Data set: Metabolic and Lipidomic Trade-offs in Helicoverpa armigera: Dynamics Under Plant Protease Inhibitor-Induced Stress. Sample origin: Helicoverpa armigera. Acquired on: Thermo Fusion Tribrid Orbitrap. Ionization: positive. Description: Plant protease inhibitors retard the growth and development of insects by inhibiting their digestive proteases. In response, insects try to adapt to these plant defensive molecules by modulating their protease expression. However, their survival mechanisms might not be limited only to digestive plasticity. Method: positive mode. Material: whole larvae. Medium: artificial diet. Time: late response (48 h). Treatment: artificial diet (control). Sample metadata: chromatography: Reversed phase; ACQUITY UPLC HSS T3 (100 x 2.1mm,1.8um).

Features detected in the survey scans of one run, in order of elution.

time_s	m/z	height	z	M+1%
112	614.4795	4.4e4	-	-
112	512.3307	4.3e4	-	-
113	372.3080	6.5e5	1	24
113	358.3288	3.2e5	1	21
113	397.1980	2.7e5	1	25
113	263.1258	1.3e5	-	-
113	708.4845	9.7e4	1	35
113	280.2613	8.8e4	-	-
113	395.2278	7.9e4	-	-
113	660.4303	7.5e4	-	-
113	502.3701	6.4e4	-	-
113	497.3054	6.4e4	-	-
113	461.2845	6.1e4	-	-
113	401.2357	5.0e4	-	-
113	380.3341	4.8e4	-	-
113	553.2477	4.6e4	-	-
115	315.3427	1.1e5	-	-
115	419.1800	1.1e5	-	-
115	287.2195	5.7e4	-	-
115	340.2278	5.4e4	-	-
115	445.2850	5.3e4	-	-
115	656.2112	4.8e4	-	-
115	320.2852	4.7e4	-	-
115	384.3081	4.2e4	-	-
117	832.5622	4.0e5	1	43
117	316.2823	2.8e5	1	17
117	830.5463	2.6e5	1	49
117	267.1699	1.8e5	-	-
117	391.2538	1.2e5	-	-
117	664.4587	1.2e5	-	-
117	435.1536	9.2e4	-	-
117	298.2719	7.9e4	-	-
117	495.3447	6.9e4	-	-
117	424.3602	6.0e4	-	-
117	521.3033	5.7e4	-	-
117	323.2555	5.1e4	-	-
117	512.4123	5.0e4	-	-
119	318.2978	8.5e5	1	20
119	393.2582	8.1e5	1	23
119	353.2660	6.6e5	1	24
119	812.5361	5.2e5	1	53
119	369.2720	4.5e5	1	24
119	409.2321	3.9e5	1	26
119	584.2895	2.3e5	1	38
119	476.3101	2.2e5	1	33
119	987.6344	1.6e5	1	49
119	325.3188	1.4e5	1	23
119	969.5876	1.3e5	1	56
119	620.4324	1.2e5	-	-
119	395.2874	1.1e5	-	-
119	1009.6157	1.0e5	-	-
119	269.2455	9.9e4	-	-
119	621.4345	7.9e4	-	-
119	834.5186	7.8e4	-	-
119	1011.6344	7.4e4	1	43
119	828.5309	7.1e4	1	51
119	886.5725	7.0e4	1	44
119	416.3341	6.9e4	-	-
119	497.5969	6.0e4	-	-
119	491.0774	5.5e4	-	-
119	592.3686	4.6e4	-	-
119	553.2739	4.2e4	-	-
119	991.5692	4.1e4	-	-
119	556.4385	4.1e4	-	-
121	284.2926	7.3e5	1	20
121	494.3044	4.0e5	1	30
121	474.2560	2.6e5	1	29
121	371.2765	1.7e5	1	21
121	576.4069	1.5e5	1	28
121	495.3020	1.2e5	-	-
121	360.3446	1.1e5	-	-
121	473.2630	1.0e5	-	-
121	945.5875	9.9e4	1	38
121	468.3860	7.0e4	-	-
121	652.2764	6.6e4	-	-
121	330.2978	6.4e4	-	-
122	317.1126	6.3e5	1	14
122	291.2297	2.4e5	1	29
122	313.2714	2.3e5	1	17
122	810.5202	1.7e5	1	55
122	595.2818	7.6e4	-	-
122	437.3454	7.3e4	-	-
122	496.2371	6.4e4	-	-
122	537.2994	6.3e4	-	-
122	532.3449	6.1e4	-	-
122	641.3446	5.5e4	-	-
122	577.3627	4.1e4	-	-
124	309.2401	5.4e5	-	-
124	279.1573	5.2e5	1	21
124	365.2061	4.9e5	1	21
124	282.2774	4.2e5	1	21
124	327.2506	3.4e5	1	20
124	333.1802	2.4e5	1	20
124	573.2999	1.8e5	1	31
124	555.2889	1.3e5	1	34
124	532.3804	1.2e5	-	-
124	341.2037	1.1e5	-	-
124	299.1984	6.4e4	-	-
124	339.1900	5.3e4	-	-
124	284.3290	4.8e4	-	-
124	409.1908	4.6e4	-	-
124	550.3105	4.4e4	-	-
124	600.4639	4.3e4	-	-
126	454.2901	7.2e5	-	-
126	595.3563	1.0e5	1	48
126	488.3548	8.5e4	-	-
126	328.3550	6.7e4	-	-
126	484.3804	5.1e4	-	-
126	484.3602	4.3e4	-	-
128	368.2251	2.0e5	-	-
128	371.1599	9.1e4	-	-
128	338.3392	4.1e4	-	-
130	293.2459	7.7e5	-	-
130	314.3398	7.1e5	-	-
130	428.3712	3.2e5	-	-
132	354.3354	6.1e5	-	-
132	325.2363	6.1e5	-	-
132	544.3384	5.9e5	-	-
132	333.2990	3.3e5	-	-
133	383.2891	7.0e5	-	-
133	520.2862	6.6e5	-	-
133	971.6099	6.4e5	1	50
133	665.4981	4.0e5	-	-
133	449.2654	3.9e5	-	-
133	703.4065	3.8e5	-	-
133	371.2901	3.6e5	-	-
133	355.2840	1.8e5	-	-
135	1040.6288	7.0e5	2	148
135	1077.6288	4.5e5	-	-
135	581.3101	4.3e5	-	-
135	968.5986	3.2e5	-	-
135	604.2927	2.4e5	-	-
135	431.2555	2.1e5	-	-
137	599.3194	7.7e5	-	-
137	478.3094	7.1e5	-	-
137	520.3979	5.7e5	-	-
137	870.6700	3.1e5	-	-
137	520.2560	2.6e5	-	-
138	340.2927	2.1e5	-	-
138	1038.1252	1.9e5	-	-
138	344.2796	1.2e5	-	-
140	478.3134	9.2e5	-	-
140	478.2655	3.9e5	-	-
140	520.4151	3.5e5	-	-
140	308.2948	3.4e5	-	-
140	1043.6321	3.2e5	1	57
140	520.2783	2.5e5	-	-
142	977.5620	5.5e5	-	-
142	600.3239	2.3e5	-	-
142	570.3560	2.2e5	-	-
144	339.2895	7.5e5	-	-
144	480.3087	5.6e5	1	42
144	1001.5846	4.5e5	-	-
144	1041.6350	4.3e5	-	-
144	837.5449	1.8e5	-	-
144	282.2790	9.6e4	-	-
145	516.8391	7.0e5	-	-
145	1020.1092	5.3e5	1	37
145	1021.6142	4.5e5	-	-
145	478.3190	3.8e5	-	-
145	502.3195	1.5e5	-	-
145	1027.5932	9.8e4	-	-
147	886.5924	4.1e5	1	51
147	428.2830	2.8e5	-	-
147	978.5654	2.5e5	-	-
147	756.9329	1.3e5	-	-
147	386.3267	9.4e4	-	-
149	431.2884	1.0e6	1	26
149	950.6220	9.3e5	1	48
149	1006.6310	6.2e5	1	67
149	964.5843	3.4e5	1	88
149	520.2630	1.7e5	-	-
149	279.6471	8.4e4	-	-
149	502.3379	8.0e4	-	-
151	526.3040	1.9e5	-	-
151	447.2626	1.8e5	-	-
151	410.4107	1.3e5	-	-
151	1028.0920	8.7e4	-	-
152	460.2822	7.8e5	1	23
152	366.3367	7.5e5	1	28
152	523.8780	6.8e5	-	-
152	1052.1249	3.8e5	1	28
152	1030.5995	2.1e5	2	163
152	520.4098	2.0e5	-	-
152	418.3892	1.3e5	-	-
152	1166.7833	1.2e5	-	-
152	531.3244	1.2e5	-	-
154	1027.6731	2.5e5	1	63
154	307.2269	2.4e5	1	30
154	520.2981	2.1e5	-	-
154	1029.6154	1.4e5	-	-
154	516.3065	9.0e4	-	-
156	466.2924	2.5e5	1	22
156	1052.6251	2.3e5	-	-
156	1042.0914	2.1e5	2	203
156	560.3039	1.4e5	-	-
156	1129.6421	1.2e5	-	-
156	675.4461	1.2e5	-	-
156	1022.6167	1.1e5	-	-
156	678.4792	1.1e5	-	-
